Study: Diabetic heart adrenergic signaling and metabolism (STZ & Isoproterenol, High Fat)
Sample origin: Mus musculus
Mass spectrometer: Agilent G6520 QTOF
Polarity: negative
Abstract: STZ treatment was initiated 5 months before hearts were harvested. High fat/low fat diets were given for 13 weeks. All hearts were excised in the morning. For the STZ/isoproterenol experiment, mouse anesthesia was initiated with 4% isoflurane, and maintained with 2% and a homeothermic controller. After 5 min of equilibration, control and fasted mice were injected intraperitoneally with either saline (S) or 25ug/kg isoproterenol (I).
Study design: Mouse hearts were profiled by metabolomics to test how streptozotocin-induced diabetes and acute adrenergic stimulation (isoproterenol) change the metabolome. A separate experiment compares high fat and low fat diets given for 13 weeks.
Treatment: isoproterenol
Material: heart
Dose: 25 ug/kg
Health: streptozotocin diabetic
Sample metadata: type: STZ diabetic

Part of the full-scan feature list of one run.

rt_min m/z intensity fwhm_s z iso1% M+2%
2.43 423.232 2.2e3 7 - - -
2.43 419.239 2.1e3 8 - - -
2.43 267.184 2.0e3 7 - - -
2.43 966.548 2.0e3 5 1 57 -
2.43 478.298 1.5e3 7 - - -
2.43 503.278 1.4e3 9 - - -
2.43 534.290 1.4e3 4 - - -
2.43 269.206 1.4e3 6 - - -
2.43 642.325 1.3e3 8 - - -
2.43 817.595 1.3e3 15 - - -
2.43 994.571 1.3e3 5 - - -
2.43 664.345 1.3e3 6 - - -
2.43 762.511 9.5e2 7 - - -
2.43 862.525 9.4e2 15 - - -
2.43 777.532 8.7e2 12 - - -
2.44 1105.698 4.0e3 6 1 65 -
2.44 570.324 3.8e3 8 - - -
2.44 468.230 3.8e3 8 - - -
2.44 496.260 3.8e3 7 - - -
2.44 1051.608 3.5e3 9 1 53 -
2.44 479.281 3.1e3 8 - - -
2.44 930.550 2.9e3 7 1 61 -
2.44 224.057 2.9e3 7 - - -
2.44 942.553 2.3e3 7 1 54 -
2.44 614.296 2.2e3 6 - - -
2.44 954.546 2.1e3 8 1 49 -
2.44 520.316 2.0e3 9 - - -
2.44 544.303 2.0e3 11 - - -
2.44 970.580 1.8e3 8 1 70 -
2.44 981.563 1.4e3 5 - - -
2.44 135.039 1.2e3 9 - - -
2.44 449.245 8.7e2 4 - - -
2.46 946.581 4.5e3 7 1 49 20
2.46 180.009 4.1e3 9 - - -
2.46 590.290 4.0e3 7 1 44 -
2.46 1081.649 3.7e3 8 1 61 56
2.46 1025.593 3.6e3 6 1 57 55
2.46 332.043 3.0e3 8 - - -
2.46 492.293 2.9e3 9 1 41 -
2.46 296.067 2.7e3 8 - - -
